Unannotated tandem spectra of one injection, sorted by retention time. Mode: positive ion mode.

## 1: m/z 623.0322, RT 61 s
m/z: 164.071 243.057 325.255 415.986 419.396 419.954 455.985 475.978 477.984 479.056 540.005 542.009 545.737 550.092 555.471 558.008 559.019 572.893 592.082 603.045 609.799 623.035
Relative intensity: 27 21 22 20 20 18 24 22 57 19 29 18 18 23 20 18 18 21 18 18 18 100

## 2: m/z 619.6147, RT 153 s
m/z: 112.048 114.857 127.060 137.057 144.060 148.123 152.056 186.076 204.084 231.125 341.139 373.060 374.189 383.183 394.084 411.085 412.053 424.472 432.211 435.208 555.144 573.075
Relative intensity: 100 46 34 31 38 53 48 44 92 37 38 33 40 32 38 34 45 33 50 32 35 37

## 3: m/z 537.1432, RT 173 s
m/z: 61.010 67.092 127.065 205.014 223.028 224.030 229.231 241.038 242.044 243.041 244.047 259.052 265.066 288.953 298.169 355.105 371.080 372.083 373.106 391.120 418.169 459.672
Relative intensity: 7 7 7 43 79 11 7 100 8 11 8 27 6 7 7 9 68 22 7 19 6 6

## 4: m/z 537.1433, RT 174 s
m/z: 110.072 181.106 185.091 187.106 189.091 205.016 206.020 220.258 223.027 241.037 259.046 284.161 298.093 299.082 315.122 369.952 371.079 372.076 389.093 391.122 456.209 481.315
Relative intensity: 6 7 7 10 7 36 8 7 100 98 14 9 6 8 7 7 46 12 13 8 7 6

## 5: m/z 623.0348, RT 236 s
m/z: 111.073 116.068 118.088 133.081 144.073 159.086 177.107 189.039 203.072 212.122 229.153 247.137 248.984 253.088 351.959 353.949 369.078 499.250 540.003 541.012 606.951 623.040
Relative intensity: 14 15 14 19 19 18 14 15 20 15 14 15 18 17 16 15 15 16 36 20 14 100

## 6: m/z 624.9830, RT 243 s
m/z: 156.106 165.106 166.078 173.132 217.136 245.221 252.105 275.206 329.950 334.209 354.939 373.958 475.984 540.004 546.001 558.037 577.225 602.072 603.976 618.305 622.031 623.030
Relative intensity: 14 12 12 12 11 13 14 13 13 14 15 12 12 26 12 12 13 12 15 14 100 38

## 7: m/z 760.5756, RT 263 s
m/z: 137.110 156.084 184.072 185.078 198.008 225.111 247.109 291.184 303.128 335.130 353.194 459.991 488.313 515.033 522.280 523.248 540.558 567.004 604.495 662.490 704.279 758.549
Relative intensity: 18 12 100 12 13 14 11 12 12 13 12 14 13 12 14 16 11 11 12 15 18 13

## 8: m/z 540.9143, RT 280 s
m/z: 102.067 144.074 151.992 152.999 166.089 200.955 210.065 212.131 352.948 353.949 354.945 355.937 355.947 355.957 356.937 379.031 380.032 381.029 382.035 412.280 538.915 540.917
Relative intensity: 9 11 9 31 9 19 31 9 100 19 100 14 10 18 12 71 27 70 22 11 10 49

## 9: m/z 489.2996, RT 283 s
m/z: 124.082 168.106 173.077 220.946 238.968 244.273 305.125 307.710 316.988 337.047 340.266 406.023 413.264 414.267 430.279 449.223 470.271 470.300 471.152 471.295 486.834 489.298
Relative intensity: 23 21 15 21 17 17 18 16 15 16 16 15 33 15 21 16 25 35 21 29 17 100

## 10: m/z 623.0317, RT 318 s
m/z: 133.086 148.087 163.972 166.112 229.183 244.911 265.286 271.237 282.305 288.285 300.990 309.194 433.969 437.192 450.235 470.772 478.016 478.098 486.681 491.186 607.040 623.033
Relative intensity: 27 29 32 26 31 26 30 33 29 28 28 28 28 38 32 26 37 40 28 40 28 100

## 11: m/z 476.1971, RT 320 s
m/z: 100.081 134.009 142.141 161.118 185.132 189.000 200.236 205.077 213.965 215.964 220.046 231.979 245.219 319.198 320.193 335.163 337.202 337.273 338.208 355.222 362.319 379.243
Relative intensity: 12 16 12 12 12 12 14 12 20 13 13 15 12 57 30 23 100 13 48 21 13 13

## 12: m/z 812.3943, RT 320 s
m/z: 109.102 184.074 246.222 264.240 281.246 298.273 299.277 303.228 304.233 305.299 321.242 337.205 396.233 415.235 417.167 418.171 419.165 423.174 435.171 435.260 437.188 473.138
Relative intensity: 5 7 7 6 15 18 12 100 17 4 12 7 5 5 35 8 10 6 22 5 6 5

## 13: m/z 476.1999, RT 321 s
m/z: 109.096 131.974 133.060 134.009 135.118 162.132 213.974 214.972 229.959 231.983 240.103 251.058 263.308 285.057 319.196 335.172 337.204 338.209 353.183 355.211 356.211 439.144
Relative intensity: 12 13 12 12 15 16 16 16 18 18 16 14 13 15 16 18 100 34 14 30 24 14

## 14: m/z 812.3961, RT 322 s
m/z: 104.109 124.998 125.134 144.939 159.064 184.076 254.119 298.275 298.340 303.229 304.235 321.235 337.211 365.709 366.105 402.212 417.166 418.163 435.173 436.195 436.261 569.255
Relative intensity: 10 12 12 10 9 11 10 61 13 100 31 12 11 11 10 11 40 10 17 10 11 9

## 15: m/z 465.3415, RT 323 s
m/z: 112.117 124.998 151.079 169.079 170.057 183.214 184.072 185.074 186.075 207.028 229.041 265.267 266.277 274.257 290.184 299.078 329.261 345.315 350.930 397.239 419.172 428.264
Relative intensity: 7 9 8 7 8 7 100 14 9 7 7 7 8 7 8 7 7 10 8 8 8 7

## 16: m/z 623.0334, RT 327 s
m/z: 56.082 148.043 175.118 176.066 207.126 248.984 252.263 252.793 264.266 265.266 282.276 283.275 284.291 307.190 307.267 333.944 339.265 341.319 444.348 466.039 540.002 623.030
Relative intensity: 37 28 33 31 28 28 38 31 31 30 100 48 28 28 28 34 31 32 28 30 95 62

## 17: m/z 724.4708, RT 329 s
m/z: 166.920 184.076 260.172 312.281 313.339 337.098 351.008 365.151 373.213 376.847 400.832 409.173 423.363 437.194 437.965 438.198 439.191 492.301 496.907 515.087 583.048 627.304
Relative intensity: 7 8 8 8 7 7 9 10 7 7 8 7 7 100 10 39 15 8 7 8 8 7

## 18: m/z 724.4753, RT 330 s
m/z: 164.036 180.910 185.045 222.139 267.157 285.137 310.271 319.307 330.210 335.210 337.102 338.110 409.159 411.250 413.289 437.194 438.061 438.149 438.196 487.312 493.912 569.947
Relative intensity: 5 6 6 6 6 6 6 6 6 7 30 5 6 6 6 100 7 9 27 6 6 6

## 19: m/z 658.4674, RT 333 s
m/z: 73.981 73.996 90.089 111.976 184.076 206.044 228.173 244.218 244.262 245.264 281.141 303.018 324.045 355.095 368.963 437.196 438.188 457.221 526.008 545.135 575.338 595.275
Relative intensity: 5 5 5 4 5 4 5 4 100 13 7 7 4 4 5 14 5 4 4 6 5 4

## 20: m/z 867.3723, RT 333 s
m/z: 110.024 135.081 228.897 244.262 245.064 263.196 297.147 309.187 312.833 316.288 345.057 345.393 399.056 425.920 437.193 453.167 454.171 454.310 455.165 455.173 457.039 576.879
Relative intensity: 7 7 6 7 10 7 6 10 8 7 6 8 9 7 11 100 33 10 13 7 7 7

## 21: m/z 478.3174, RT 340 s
m/z: 78.983 97.103 109.098 123.119 125.094 133.109 149.019 158.035 183.052 184.068 289.927 304.191 310.320 337.275 339.286 359.230 392.149 407.783 416.215 443.331 460.222 478.323
Relative intensity: 12 11 14 11 20 11 12 11 12 14 11 12 11 23 29 11 16 12 11 11 12 100

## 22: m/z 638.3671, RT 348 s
m/z: 167.100 185.080 245.172 253.201 253.227 271.185 284.939 287.161 309.309 319.964 321.194 321.267 323.247 325.252 337.104 338.109 345.020 415.125 418.124 449.202 482.196 493.179
Relative intensity: 7 10 7 8 7 9 8 9 8 8 10 8 8 7 100 25 8 7 7 10 8 8

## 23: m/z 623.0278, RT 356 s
m/z: 101.096 147.070 149.143 157.107 223.017 271.226 279.150 300.280 301.190 316.323 319.229 324.255 365.133 372.308 380.192 444.521 468.300 479.442 524.263 534.260 563.437 574.327
Relative intensity: 62 56 53 52 53 100 54 56 54 55 52 97 72 54 78 53 71 61 55 56 61 59

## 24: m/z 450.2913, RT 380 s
m/z: 118.087 129.053 130.964 133.037 149.068 162.132 176.040 184.072 203.035 227.069 261.074 272.899 311.312 316.234 322.286 339.130 350.182 361.045 393.354 403.173 421.245 450.288
Relative intensity: 10 11 13 10 10 10 10 10 9 10 9 10 10 13 10 10 12 10 10 11 10 100

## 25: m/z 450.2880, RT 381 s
m/z: 93.068 106.080 119.083 137.138 180.114 184.076 187.114 218.900 253.163 263.173 298.320 304.219 319.225 329.164 329.265 337.204 365.356 406.217 407.205 421.345 447.295 450.290
Relative intensity: 10 11 11 13 11 10 12 12 10 11 13 13 12 11 14 11 11 13 11 11 10 100

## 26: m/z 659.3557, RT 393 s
m/z: 125.036 131.071 133.083 163.085 224.101 228.207 243.107 245.085 281.090 307.166 316.192 317.215 343.219 347.201 357.300 365.135 365.269 366.132 374.235 381.096 518.399 548.173
Relative intensity: 13 13 24 12 11 14 13 13 13 15 14 14 16 12 15 100 12 15 12 12 14 11

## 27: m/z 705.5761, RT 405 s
m/z: 104.106 107.982 133.089 142.016 177.115 184.072 185.077 238.223 263.138 278.305 283.265 328.660 337.256 364.283 365.287 407.270 419.223 561.500 563.857 564.526 591.392 608.099
Relative intensity: 9 10 9 8 8 52 24 8 8 9 10 10 9 100 33 9 8 9 10 14 8 9

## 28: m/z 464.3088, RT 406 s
m/z: 109.125 113.053 122.881 127.038 136.053 155.068 178.164 186.083 188.067 218.078 233.977 252.105 256.209 294.319 295.309 339.226 377.194 397.327 402.777 407.194 430.077 464.307
Relative intensity: 15 10 11 12 13 11 11 10 17 10 13 11 11 35 18 11 18 11 10 11 13 100

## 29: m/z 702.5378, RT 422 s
m/z: 133.086 134.092 164.928 175.097 177.111 184.072 185.079 221.141 225.210 253.803 280.042 300.194 301.128 367.285 405.162 420.786 503.311 562.509 564.532 654.442 659.266 659.335
Relative intensity: 33 13 15 12 32 100 17 13 12 12 12 13 13 12 17 12 34 13 19 15 14 13

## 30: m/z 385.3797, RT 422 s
m/z: 109.100 121.066 129.087 133.069 133.100 136.929 155.113 175.084 177.160 184.070 189.165 275.275 293.219 315.306 316.320 324.324 324.396 325.333 339.237 341.184 363.224 377.272
Relative intensity: 10 10 10 13 21 10 13 12 14 14 12 11 10 10 11 100 10 15 12 10 11 11

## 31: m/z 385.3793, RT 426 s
m/z: 121.063 123.114 127.116 144.067 175.060 176.119 183.028 189.112 198.196 245.141 265.279 311.231 311.308 313.346 314.212 321.338 324.324 324.370 325.326 341.168 346.232 369.322
Relative intensity: 16 16 11 10 10 10 10 12 10 10 11 10 10 10 10 11 100 10 34 10 10 11

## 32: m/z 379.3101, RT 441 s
m/z: 97.060 121.063 123.079 126.101 140.073 149.021 150.096 153.094 157.087 171.114 182.089 184.076 187.063 215.185 268.224 283.127 291.279 338.202 359.193 364.396 377.350 379.311
Relative intensity: 12 9 11 9 12 8 10 9 9 11 12 20 12 8 14 8 10 9 11 9 8 100

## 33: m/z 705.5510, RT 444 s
m/z: 184.071 185.073 203.120 225.221 245.141 262.170 271.328 283.324 298.303 311.298 337.211 353.263 365.276 377.312 390.253 393.306 409.197 554.235 564.533 565.533 566.516 605.531
Relative intensity: 100 35 13 13 11 11 10 12 14 13 11 12 11 17 11 11 11 11 50 41 17 11

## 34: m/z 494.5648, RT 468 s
m/z: 107.086 110.068 113.136 133.097 153.096 154.124 177.120 179.147 184.076 185.132 191.149 194.079 207.172 255.236 323.322 325.227 351.213 371.112 372.124 377.317 452.274 494.565
Relative intensity: 6 9 7 6 7 7 8 7 6 7 8 7 6 7 6 7 6 6 6 7 7 100

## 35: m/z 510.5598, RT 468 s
m/z: 137.129 139.077 151.118 203.106 205.208 209.076 243.091 244.274 252.266 254.282 256.285 283.314 286.310 326.292 408.498 451.334 452.334 490.318 492.681 493.560 508.585 510.560
Relative intensity: 11 13 14 11 12 11 12 16 12 20 12 22 19 11 12 29 20 13 14 19 14 100

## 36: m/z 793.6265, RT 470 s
m/z: 125.002 179.125 184.072 186.071 204.085 206.156 221.176 222.179 236.160 236.208 237.163 250.177 251.184 266.173 407.335 408.310 495.394 496.419 535.443 605.551 606.540 659.290
Relative intensity: 15 16 100 15 14 20 37 11 16 11 13 55 12 22 12 16 12 12 12 12 16 14

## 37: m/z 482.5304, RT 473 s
m/z: 123.115 128.986 212.041 215.044 254.284 254.316 258.283 281.287 282.315 324.321 335.265 396.008 403.337 423.363 431.368 437.334 465.524 466.422 479.390 480.517 480.585 482.531
Relative intensity: 13 15 12 12 18 14 18 12 12 15 13 12 12 12 13 12 18 12 18 23 13 100

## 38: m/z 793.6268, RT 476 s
m/z: 146.978 157.124 179.141 184.072 185.076 197.111 220.162 221.172 222.178 236.159 237.170 250.178 266.175 267.179 362.295 406.278 408.291 408.350 603.522 613.483 617.507 653.548
Relative intensity: 11 10 9 84 24 9 16 31 9 18 12 100 29 16 15 10 18 12 11 12 10 10

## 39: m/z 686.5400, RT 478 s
m/z: 111.119 113.095 127.147 132.099 133.084 154.091 169.122 177.111 178.129 183.970 184.072 230.119 236.158 241.133 250.192 265.275 302.208 376.306 405.261 449.386 494.569 536.567
Relative intensity: 12 10 9 9 42 9 9 20 10 10 100 10 15 10 12 10 11 9 10 10 10 11

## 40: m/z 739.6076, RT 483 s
m/z: 125.001 184.073 185.076 186.076 205.094 381.299 382.300 383.294 558.475 599.497 603.533 682.471 682.522 683.484 735.573 736.575
Relative intensity: 5 70 23 14 3 100 28 10 3 3 4 3 3 4 4 5

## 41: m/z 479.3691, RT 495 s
m/z: 127.159 132.106 155.177 156.074 177.162 181.191 210.092 216.104 247.240 254.284 256.263 282.316 295.234 309.278 309.330 339.299 341.306 417.304 419.262 419.341 462.019 464.531
Relative intensity: 47 38 41 40 37 42 39 45 39 52 64 100 48 43 49 38 53 47 44 74 40 59

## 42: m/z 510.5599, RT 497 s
m/z: 122.065 124.085 126.067 127.148 128.147 129.103 184.076 228.197 254.284 255.281 256.256 268.297 282.315 286.312 296.332 337.333 479.453 492.545 493.565 502.065 508.585 510.560
Relative intensity: 5 8 5 5 5 5 5 7 9 5 7 8 11 9 5 5 6 13 16 6 9 100

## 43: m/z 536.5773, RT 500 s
m/z: 140.068 140.139 167.031 181.052 184.084 187.112 238.161 251.929 256.257 275.287 283.332 285.299 367.250 371.279 397.371 398.362 441.242 456.402 475.313 479.355 520.562 536.577
Relative intensity: 12 15 11 10 13 10 12 14 19 12 13 16 13 15 13 12 13 15 15 10 10 100

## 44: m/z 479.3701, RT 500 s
m/z: 102.059 118.088 119.025 124.078 124.999 137.132 141.070 141.136 149.943 155.009 164.107 186.077 211.093 230.231 298.300 305.268 411.441 419.349 424.186 432.319 462.426 464.514
Relative intensity: 62 60 66 56 69 61 71 67 66 100 62 74 65 58 60 73 61 92 57 63 72 66

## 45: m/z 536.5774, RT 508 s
m/z: 98.984 120.978 123.110 127.058 135.112 184.063 189.173 240.221 253.189 268.169 282.332 283.318 286.307 287.310 305.313 329.327 345.220 397.357 416.281 520.585 533.457 536.579
Relative intensity: 16 14 17 12 11 14 12 12 14 14 11 27 15 11 13 14 12 11 15 17 12 100

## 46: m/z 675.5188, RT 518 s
m/z: 91.052 107.082 109.101 163.108 184.073 198.868 199.093 235.082 265.254 271.251 292.272 321.243 333.299 335.222 342.319 361.223 377.262 389.352 494.576 535.495 602.528 675.517
Relative intensity: 5 5 5 5 23 6 5 6 5 6 5 13 5 5 6 5 7 5 6 6 5 100

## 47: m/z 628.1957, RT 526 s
m/z: 89.889 111.122 222.151 223.062 225.041 227.078 281.051 285.008 297.086 299.060 301.058 355.071 356.070 357.068 358.076 359.026 360.027 361.036 365.316 371.112 373.094 429.093
Relative intensity: 10 10 12 38 15 11 32 37 11 32 16 100 31 38 11 21 18 19 10 25 12 23

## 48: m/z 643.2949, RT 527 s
m/z: 120.090 133.092 135.119 165.161 179.145 186.129 242.290 258.278 311.127 313.217 313.256 329.255 337.194 375.283 411.268 459.346 511.215 517.008 566.245 575.143 623.375 643.292
Relative intensity: 8 6 6 6 8 6 8 9 7 7 9 7 7 6 7 6 9 6 7 6 7 100

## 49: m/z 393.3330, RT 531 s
m/z: 109.099 121.026 121.094 123.117 130.063 134.104 135.077 141.096 149.023 149.048 150.033 175.147 177.171 178.167 184.075 193.147 243.203 253.136 281.158 345.231 350.332 354.324
Relative intensity: 16 11 9 9 14 9 12 14 100 15 28 15 12 13 31 9 15 13 13 10 17 12

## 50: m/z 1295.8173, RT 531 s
m/z: 178.106 668.779 675.354 675.400 675.515 676.519 677.516 677.624 678.516 679.371 680.346 758.576 759.553 760.593 760.715 761.570 768.520 780.591 782.570 787.627 819.688 1280.479
Relative intensity: 9 11 10 10 100 55 11 9 14 12 8 17 12 10 8 14 11 8 15 9 9 12

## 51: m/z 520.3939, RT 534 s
m/z: 104.103 133.111 145.140 149.024 149.094 173.129 221.230 223.108 228.189 235.191 254.113 254.246 255.250 278.285 283.294 296.297 459.357 473.306 492.490 493.482 512.153 520.398
Relative intensity: 13 13 12 13 11 18 12 11 15 14 11 100 29 12 13 13 11 21 13 17 13 61

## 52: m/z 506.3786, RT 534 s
m/z: 95.095 110.107 116.074 159.113 191.052 242.286 244.253 253.131 254.249 255.250 259.307 263.211 282.288 285.294 377.185 387.366 390.304 445.327 447.382 461.373 490.432 506.383
Relative intensity: 25 28 26 25 29 68 27 26 100 26 26 35 29 33 45 43 34 36 63 30 26 33

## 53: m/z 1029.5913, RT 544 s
m/z: 138.061 184.075 198.083 243.751 251.160 272.265 316.149 352.320 363.288 370.338 410.475 510.050 519.584 521.502 521.540 622.317 643.293 644.291 645.305 646.293 684.305 725.584
Relative intensity: 15 13 18 14 24 14 14 13 22 15 14 12 14 41 17 14 100 50 23 16 13 14

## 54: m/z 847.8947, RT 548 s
m/z: 79.917 93.955 104.107 124.078 124.994 184.072 185.073 252.250 464.315 482.531 486.785 494.544 506.491 507.483 508.577 509.576 510.327 510.494 510.561 511.557 512.568 514.482
Relative intensity: 7 5 5 5 5 64 7 5 9 8 5 6 7 10 13 5 6 6 100 53 6 6

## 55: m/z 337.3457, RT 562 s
m/z: 109.100 111.115 114.098 119.088 123.857 148.084 172.085 186.112 214.101 227.069 257.142 261.222 270.129 270.322 273.067 281.287 297.136 298.299 300.821 317.292 320.174 335.309
Relative intensity: 84 88 69 72 72 97 65 82 59 58 64 69 62 89 64 66 100 70 64 64 68 64

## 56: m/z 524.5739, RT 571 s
m/z: 125.092 132.099 165.165 184.071 213.938 231.064 253.233 258.297 272.291 273.294 282.274 283.260 286.303 300.295 329.323 338.136 480.515 481.511 482.520 521.593 522.594 524.577
Relative intensity: 18 24 18 27 16 17 16 16 22 16 86 24 22 30 18 16 42 36 41 24 42 100

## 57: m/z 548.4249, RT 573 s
m/z: 97.071 142.122 151.145 169.084 254.250 267.154 282.277 283.282 284.308 321.227 363.168 363.336 373.185 385.301 397.321 419.247 487.377 488.386 489.327 489.386 515.758 548.426
Relative intensity: 9 10 12 10 17 15 100 25 12 12 18 11 11 12 12 11 16 20 13 15 10 52

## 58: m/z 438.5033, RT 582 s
m/z: 97.075 109.100 110.112 123.117 132.106 137.125 143.091 149.131 186.220 190.208 193.089 226.258 267.141 270.318 282.279 300.280 361.329 391.261 392.240 421.334 436.395 438.508
Relative intensity: 6 12 6 6 8 6 7 7 6 6 6 6 6 6 7 7 7 6 6 6 8 100

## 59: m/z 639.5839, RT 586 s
m/z: 102.094 121.102 123.119 134.113 139.115 160.139 164.011 175.095 193.202 208.120 217.186 220.088 253.114 286.311 326.333 353.251 419.414 461.382 506.544 509.191 637.507 639.576
Relative intensity: 16 21 17 16 16 14 15 15 13 13 15 15 13 13 18 15 16 15 14 13 22 100

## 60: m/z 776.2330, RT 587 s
m/z: 149.046 184.073 223.062 225.045 281.053 285.011 297.082 299.062 300.067 341.018 355.068 356.073 357.069 359.030 360.022 371.100 372.101 373.096 429.091 430.096 445.119 447.118
Relative intensity: 11 48 43 16 12 12 23 42 10 15 93 60 24 30 11 100 25 33 47 14 22 14

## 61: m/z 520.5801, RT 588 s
m/z: 71.910 99.938 133.087 156.109 168.173 217.108 239.089 252.188 254.282 266.187 268.299 282.317 286.318 459.366 464.521 465.556 480.507 493.573 518.414 518.471 518.576 520.581
Relative intensity: 17 15 13 13 15 13 16 17 25 15 25 14 13 16 12 12 15 14 20 22 21 100

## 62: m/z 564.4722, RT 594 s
m/z: 107.088 124.088 167.037 213.141 282.280 282.311 284.296 310.354 322.353 327.344 374.346 429.334 501.402 502.428 503.444 503.509 504.446 505.455 561.230 561.417 562.428 564.472
Relative intensity: 16 18 15 16 31 29 24 18 17 19 16 18 34 25 100 17 28 20 16 21 30 34

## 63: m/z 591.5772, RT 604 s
m/z: 113.136 147.132 166.094 192.104 241.275 252.269 254.294 256.259 264.268 265.269 282.279 307.305 308.293 309.329 310.308 313.277 325.323 327.337 336.333 529.452 531.476 589.453
Relative intensity: 11 11 10 10 11 20 15 11 100 19 23 17 35 13 45 13 43 12 16 12 13 23

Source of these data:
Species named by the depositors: Pseudomonas aeruginosa group
Acquired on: maXis
Study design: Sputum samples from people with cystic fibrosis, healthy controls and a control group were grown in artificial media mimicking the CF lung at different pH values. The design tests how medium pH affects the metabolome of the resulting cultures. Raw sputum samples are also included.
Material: sputum culture in artificial CF medium
Health: cystic fibrosis
Setting: pH 5.5
Study: WinCF pH Experiments
